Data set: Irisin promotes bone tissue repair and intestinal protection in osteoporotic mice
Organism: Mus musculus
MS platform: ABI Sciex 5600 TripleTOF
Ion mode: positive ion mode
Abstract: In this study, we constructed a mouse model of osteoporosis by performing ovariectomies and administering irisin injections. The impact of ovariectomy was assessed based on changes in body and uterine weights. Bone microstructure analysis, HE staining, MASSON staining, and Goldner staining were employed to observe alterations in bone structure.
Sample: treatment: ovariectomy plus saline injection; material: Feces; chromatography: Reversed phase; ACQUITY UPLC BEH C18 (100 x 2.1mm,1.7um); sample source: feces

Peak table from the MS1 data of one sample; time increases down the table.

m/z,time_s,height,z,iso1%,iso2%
281.1502,135,7.5e6,1,15,-
305.1715,135,4.1e6,-,-,-
139.1232,135,2.9e6,-,-,-
543.2608,135,2.1e6,2,47,-
197.0924,135,1.6e6,-,-,-
337.1401,135,1.6e6,-,-,-
175.0869,135,1.6e6,-,-,-
287.1608,135,1.5e6,-,-,-
362.1566,135,1.5e6,-,-,-
159.0920,135,1.4e6,-,-,-
291.1559,135,1.3e6,-,-,-
122.0968,135,1.2e6,-,-,-
315.1922,135,1.1e6,-,-,-
294.1011,135,1.1e6,-,-,-
132.0810,135,1.0e6,-,-,-
285.1565,135,9.5e5,-,-,-
222.1493,135,8.8e5,-,-,-
293.1918,136,8.0e6,2,32,-
192.1386,136,7.5e6,1,12,-
228.1236,136,5.6e6,1,12,-
314.2080,136,3.9e6,-,-,-
203.1395,136,3.2e6,-,-,-
264.1599,136,2.5e6,-,-,-
364.1611,136,2.4e6,-,-,-
347.1902,136,2.4e6,1,30,-
391.2448,136,2.1e6,-,-,-
356.2186,136,1.7e6,-,-,-
393.2243,136,1.7e6,-,-,-
340.1509,136,1.7e6,-,-,-
366.2395,136,1.7e6,-,-,-
412.2915,136,1.5e6,-,-,-
207.1236,136,1.5e6,-,-,-
585.3759,136,1.2e6,-,-,-
339.1559,136,1.0e6,-,-,-
439.2565,136,8.8e5,-,-,-
361.1977,136,8.7e5,-,-,-
138.0552,137,7.5e6,-,-,-
90.9677,137,6.6e6,-,-,-
228.1349,137,4.5e6,-,-,-
226.1079,137,4.5e6,1,12,-
325.6666,137,4.1e6,-,-,-
650.3253,137,2.1e6,1,30,-
304.1774,137,1.5e6,-,-,-
337.1624,137,1.3e6,-,-,-
200.0476,137,1.2e6,-,-,-
78.9678,137,8.9e5,-,-,-
266.1633,137,5.0e6,2,25,-
211.1082,137,4.3e6,-,-,-
108.9781,137,3.0e6,-,-,-
252.1712,137,1.1e6,-,-,-
163.0426,137,9.9e5,-,-,-
241.6583,137,9.5e5,-,-,-
295.1659,138,4.2e6,-,-,-
238.1079,138,3.6e6,-,-,-
265.1552,138,2.8e6,-,-,-
251.1031,138,1.8e6,-,-,-
296.1134,138,1.4e6,-,-,-
285.1814,138,1.2e6,-,-,-
231.1709,139,7.9e6,1,11,-
245.1614,139,6.7e6,1,9,-
281.1139,139,3.0e6,-,-,-
263.1034,139,3.0e6,-,-,-
588.2025,139,1.9e6,-,-,-
333.1562,139,1.2e6,-,-,-
150.0586,139,1.1e6,-,-,-
289.1401,139,1.0e6,-,-,-
400.2090,139,1.0e6,-,-,-
316.2127,139,3.7e6,-,-,-
319.2234,139,1.7e6,-,-,-
200.1397,139,1.2e6,-,-,-
258.0801,139,1.1e6,-,-,-
283.1758,140,5.3e6,1,13,-
210.1129,140,4.1e6,1,11,-
305.1579,140,3.7e6,-,-,-
300.2024,140,3.5e6,-,-,-
286.1768,140,2.5e6,-,-,-
290.1897,140,2.3e6,3,42,-
268.1186,140,1.4e6,-,-,-
248.1399,141,9.1e6,1,12,-
249.1239,141,2.4e6,-,-,-
402.2133,141,2.4e6,1,24,-
252.1599,141,1.9e6,-,-,-
256.1185,141,1.8e6,-,-,-
317.1713,141,1.2e6,-,-,-
153.1024,141,1.0e6,-,-,-
225.1238,142,5.2e6,-,-,-
277.1189,142,3.7e6,1,14,-
224.0922,142,3.6e6,-,-,-
227.1506,142,2.7e6,-,-,-
301.1763,142,2.0e6,-,-,-
264.6611,142,1.1e6,-,-,-
323.1609,142,4.9e6,1,16,-
207.1019,142,4.8e6,-,-,-
499.7448,142,4.3e6,2,39,-
401.2037,142,3.9e6,-,-,-
156.1022,142,3.3e6,-,-,-
234.1342,142,2.3e6,-,-,-
334.1770,142,1.4e6,-,-,-
221.1163,142,1.4e6,-,-,-
282.1819,142,1.2e6,-,-,-
387.1915,142,1.2e6,-,-,-
319.1376,142,1.1e6,-,-,-
313.1764,142,9.9e5,-,-,-
297.1552,142,9.0e5,-,-,-
328.1874,143,4.4e6,-,-,-
197.1288,143,2.6e6,-,-,-
371.1932,143,2.2e6,-,-,-
285.1088,143,1.6e6,-,-,-
288.0872,143,1.5e6,-,-,-
435.1294,143,1.5e6,-,-,-
248.0922,143,1.3e6,-,-,-
287.1969,143,1.2e6,-,-,-
265.0824,143,1.0e6,-,-,-
345.2393,143,1.0e6,-,-,-
286.2495,143,9.7e5,-,-,-
191.0704,144,1.6e6,-,-,-
352.2236,144,1.5e6,-,-,-
225.0873,144,1.1e6,-,-,-
160.0970,144,8.4e6,1,9,-
541.3392,144,7.7e6,1,36,-
295.1158,144,4.5e6,-,-,-
351.2760,144,1.1e6,-,-,-
367.1616,144,1.0e6,-,-,-
266.1868,144,1.0e6,-,-,-
295.1295,145,4.1e6,1,16,-
142.0864,145,2.6e6,-,-,-
184.0970,145,2.3e6,-,-,-
176.0420,145,1.4e6,-,-,-
351.1556,145,1.4e6,-,-,-
293.2228,145,1.2e6,-,-,-
300.1450,145,1.1e6,-,-,-
217.0710,145,1.0e6,-,-,-
326.2079,145,1.0e6,-,-,-
181.0972,145,8.7e5,-,-,-
196.0971,146,7.2e6,1,10,-
137.0598,146,2.6e6,-,-,-
269.1138,146,2.2e6,-,-,-
180.1021,146,2.1e6,-,-,-
151.0392,146,1.0e6,-,-,-
189.1389,146,9.2e5,-,-,-
310.1477,146,8.7e6,1,18,-
556.2987,146,6.6e6,1,28,-
161.1075,146,6.4e6,-,-,-
256.1911,146,5.6e6,1,14,-
192.0691,146,4.9e6,-,-,-
307.2021,146,3.0e6,-,-,-
279.1458,146,2.4e6,-,-,-
555.3186,146,2.1e6,1,32,-
293.1501,146,1.9e6,-,-,-
237.1237,146,1.9e6,-,-,-
398.1930,146,1.7e6,-,-,-
226.1187,146,1.7e6,-,-,-
251.1758,146,1.5e6,-,-,-
470.2255,146,1.1e6,-,-,-
174.0585,146,1.0e6,-,-,-
321.1453,146,9.5e5,-,-,-
302.1818,146,9.3e5,-,-,-
276.1447,147,7.2e6,-,-,-
213.1235,147,3.1e6,-,-,-
276.1810,147,2.8e6,-,-,-
261.1239,147,2.0e6,-,-,-
354.2027,147,1.7e6,-,-,-
179.1545,147,1.1e6,-,-,-
351.2286,147,1.1e6,-,-,-
306.1915,148,4.0e6,-,-,-
237.1600,148,3.5e6,-,-,-
327.2017,148,3.2e6,-,-,-
325.1765,148,2.6e6,-,-,-
286.1403,148,2.1e6,-,-,-
222.1855,148,9.6e5,-,-,-
307.1769,149,5.8e6,1,13,22
344.2284,149,5.6e6,1,13,-
349.1840,149,4.8e6,1,15,-
238.1078,149,2.0e6,-,-,-
330.1553,149,1.9e6,-,-,-
365.1578,149,1.4e6,-,-,-
335.2079,149,8.9e5,-,-,-
263.1394,149,9.3e6,-,-,-
344.1821,149,3.7e6,1,18,-
168.1133,149,2.9e6,-,-,-
246.1702,149,1.8e6,-,-,-
154.0864,149,1.8e6,-,-,-
167.0816,149,1.5e6,-,-,-
339.1668,149,1.5e6,-,-,-
353.0879,149,1.5e6,-,-,-
200.0918,150,3.1e6,-,-,-
257.1864,150,1.8e6,-,-,-
363.1640,150,1.4e6,-,-,-
407.2402,150,1.2e6,-,-,-
358.2078,150,1.0e6,-,-,-
164.0707,150,1.0e6,-,-,-
260.1498,150,1.0e6,-,-,-
379.1505,150,9.8e5,-,-,-
346.2132,150,9.2e5,-,-,-
240.0327,150,9.2e5,-,-,-
340.1034,150,9.1e5,-,-,-
339.1921,150,8.7e5,-,-,-
393.1520,151,9.2e6,1,16,-
315.2044,151,1.1e6,-,-,-
347.1240,151,1.0e6,-,-,-
303.0066,151,9.1e5,-,-,-
296.1611,151,8.7e5,-,-,-
266.1753,151,9.5e6,1,14,-
326.1712,151,5.9e6,-,-,-
261.0873,151,3.0e6,-,-,-
237.1489,151,1.8e6,-,-,-
255.1346,151,1.7e6,-,-,-
288.1922,151,1.2e6,-,-,-
578.2801,151,1.2e6,-,-,-
337.1873,151,9.7e5,-,-,-
273.1811,152,6.9e6,1,13,-
300.1992,152,6.4e6,2,41,-
227.0339,152,2.8e6,-,-,-
261.1449,152,2.5e6,-,-,-
330.5607,152,2.3e6,-,-,-
134.0601,152,2.0e6,-,-,-
219.0452,152,1.5e6,-,-,-
246.0165,152,1.5e6,-,-,-
469.0330,152,1.4e6,-,-,-
247.5475,152,1.3e6,-,-,-
330.2026,152,1.2e6,-,-,-
255.1595,152,1.2e6,-,-,-
236.0392,152,1.2e6,-,-,-
144.0444,152,9.7e5,-,-,-
148.0393,152,9.4e5,-,-,-
153.0260,152,9.0e5,-,-,-
288.1810,152,8.8e5,-,-,-
116.0496,152,8.7e5,-,-,-
164.5340,153,5.7e6,2,12,-
191.1544,153,5.3e6,1,14,-
346.1766,153,4.8e6,1,17,-
245.1863,153,4.6e6,1,16,-
437.2037,153,3.8e6,1,19,-
172.5201,153,3.6e6,2,17,-
156.5452,153,3.2e6,-,-,-
190.1439,153,2.8e6,-,-,-
173.5392,153,2.7e6,-,-,-
231.1340,153,2.3e6,-,-,-
289.1761,153,2.0e6,-,-,-
209.0591,153,1.9e6,-,-,-
264.1427,153,1.7e6,-,-,-
350.1716,153,1.6e6,-,-,-
299.1968,153,1.5e6,-,-,-
300.1560,153,1.3e6,-,-,-
317.2075,153,1.3e6,-,-,-
506.1924,153,1.3e6,-,-,-
358.1978,153,1.2e6,-,-,-
599.3904,153,1.1e6,-,-,-
344.1452,153,1.1e6,-,-,-
360.2129,153,1.0e6,-,-,-
425.2398,153,9.0e5,-,-,-
178.0501,153,4.1e6,-,-,-
152.0707,153,2.0e6,-,-,-
336.2286,153,1.4e6,-,-,-
353.1714,153,1.0e6,-,-,-
425.1918,154,3.0e6,1,26,-
327.1710,154,2.6e6,1,23,-
204.1597,154,1.7e6,-,-,-
270.1341,154,1.6e6,-,-,-
355.2232,154,1.4e6,-,-,-
346.1973,154,9.6e5,-,-,-
220.1697,154,9.1e5,-,-,-
388.2545,155,6.7e6,1,20,-
393.2100,155,6.0e6,1,17,-
371.2280,155,3.3e6,-,-,-
409.1842,155,1.7e6,-,-,-
272.1860,155,1.5e6,-,-,-
315.1668,155,1.2e6,-,-,-
262.1285,155,1.2e6,-,-,-
255.1704,155,1.1e6,-,-,-
190.1073,155,8.8e5,-,-,-
377.1461,155,7.9e6,1,19,-
234.1703,155,4.9e6,1,10,105
229.0974,155,1.8e6,-,-,-
214.1226,155,9.6e5,-,-,-
262.1192,156,4.0e6,-,-,-
327.0875,156,2.4e6,-,-,-
225.1489,156,1.7e6,-,-,-
288.1346,156,1.4e6,-,-,-
285.1238,156,1.3e6,-,-,-
259.1656,156,1.1e6,-,-,-
239.1394,157,2.8e6,-,-,-
274.2017,157,1.7e6,-,-,-
207.1383,157,1.2e6,-,-,-
243.1595,157,1.1e6,-,-,-
234.1242,157,1.1e6,-,-,-
702.3302,157,1.0e6,-,-,-
307.1660,157,9.9e5,-,-,-
293.1237,157,9.8e5,-,-,-
291.1733,158,2.0e6,-,-,-
158.0966,158,1.3e6,-,-,-
407.1897,158,1.1e6,-,-,-
402.2344,158,1.1e6,-,-,-
269.1322,158,1.0e6,-,-,-
273.0622,158,8.9e5,-,-,-
129.1024,158,8.9e5,-,-,-
307.2384,158,3.4e6,-,-,-
604.3237,158,2.8e6,1,39,-
225.0728,158,2.3e6,-,-,-
325.1400,158,1.9e6,-,-,-
286.1766,158,1.8e6,-,-,-
360.1929,158,1.7e6,-,-,-
176.1436,158,1.7e6,-,-,-
355.1363,158,1.3e6,-,-,-
131.1201,158,1.2e6,-,-,-
349.1756,158,1.0e6,-,-,-
194.1543,159,7.1e6,1,12,-
250.1554,159,3.9e6,-,-,-
317.1391,159,2.5e6,-,-,-
275.1394,159,2.1e6,-,-,-
565.1561,159,1.9e6,1,29,-
113.0964,159,1.5e6,-,-,-
378.1667,159,1.3e6,-,-,-
263.1030,159,1.2e6,-,-,-
356.2183,159,1.1e6,-,-,-
360.2390,159,1.1e6,-,-,-
257.1652,159,8.9e5,-,-,-
252.1234,160,1.7e6,-,-,-
289.1400,161,4.9e6,1,12,-
437.2365,161,3.6e6,-,-,-
155.1544,161,2.0e6,-,-,-
415.2549,161,1.9e6,-,-,-
629.2914,161,1.3e6,2,71,-
204.1499,161,1.2e6,-,-,-
453.2107,161,1.1e6,-,-,-
172.0065,161,1.0e6,-,-,-
325.1873,161,9.4e5,-,-,-
432.2812,161,5.0e6,1,19,-
300.2175,161,3.4e6,-,-,-
302.1505,161,3.1e6,-,-,-
295.2022,161,1.2e6,-,-,-
389.1354,161,1.0e6,-,-,-
247.1443,161,9.4e5,-,-,-
252.1599,161,8.7e5,-,-,-
245.0960,162,2.9e6,-,-,-
493.2816,162,2.7e6,1,29,-
279.1709,162,2.6e6,-,-,-
107.0495,162,2.3e6,-,-,-
221.6390,162,2.2e6,-,-,-
303.1552,162,2.2e6,-,-,-
350.2076,162,1.5e6,-,-,-
429.2720,162,1.3e6,-,-,-
280.1913,162,1.3e6,-,-,-
161.0962,162,1.0e6,-,-,-
323.1972,162,9.3e5,-,-,-
289.1189,163,4.4e6,1,19,-
233.1539,163,2.8e6,-,-,-
209.1539,163,2.4e6,-,-,-
227.1757,163,2.0e6,-,-,-
175.1080,163,1.7e6,-,-,-
225.1125,163,1.5e6,-,-,-
207.1019,163,1.1e6,-,-,-
374.1720,163,1.0e6,-,-,-
328.1975,163,9.9e5,-,-,-
451.2164,163,9.6e5,-,-,-
313.2125,163,9.6e5,-,-,-
201.1388,163,9.5e5,-,-,-
175.1120,163,1.9e6,-,-,-
283.2021,163,1.4e6,-,-,-
147.1170,163,1.1e6,-,-,-
153.0548,163,9.5e5,-,-,-
133.1013,164,3.7e6,-,-,-
231.0868,164,1.7e6,-,-,-
179.0705,164,1.6e6,-,-,-
232.1911,164,1.6e6,-,-,-
197.0811,164,1.1e6,-,-,-
158.1178,164,9.1e5,-,-,-
354.1458,165,4.6e6,1,26,-
472.2814,165,2.6e6,1,28,-
222.0765,165,2.2e6,-,-,-
310.1290,165,2.0e6,-,-,-
342.2031,165,1.9e6,-,-,-
226.0714,165,1.4e6,-,-,-
249.1489,165,1.2e6,-,-,-
498.2814,165,1.1e6,-,-,-
394.1982,165,9.3e5,-,-,-
416.2287,166,5.3e6,1,25,-
234.1493,166,2.4e6,-,-,-
332.2187,166,2.4e6,-,-,-
353.1941,166,1.1e6,-,-,-
305.1609,166,9.9e5,-,-,-
215.1757,166,9.9e5,-,-,-
114.0917,166,9.1e6,1,7,-
164.1436,166,4.6e6,1,10,-
476.3074,166,3.0e6,-,-,-
481.2629,166,2.3e6,-,-,-
337.1401,166,2.0e6,-,-,-
459.2813,166,1.5e6,-,-,-
303.1345,166,1.3e6,-,-,-
335.1719,166,1.1e6,-,-,-
256.1912,166,1.1e6,-,-,-
250.1806,167,4.4e6,1,14,-
316.1219,167,2.9e6,-,-,-
333.1341,167,2.8e6,1,19,-
287.2334,167,9.6e5,-,-,-
542.2717,167,9.4e5,-,-,-
381.1916,168,5.3e6,1,24,-
355.2235,168,3.9e6,1,16,-
231.1707,168,1.7e6,-,-,-
371.2183,168,1.5e6,-,-,-
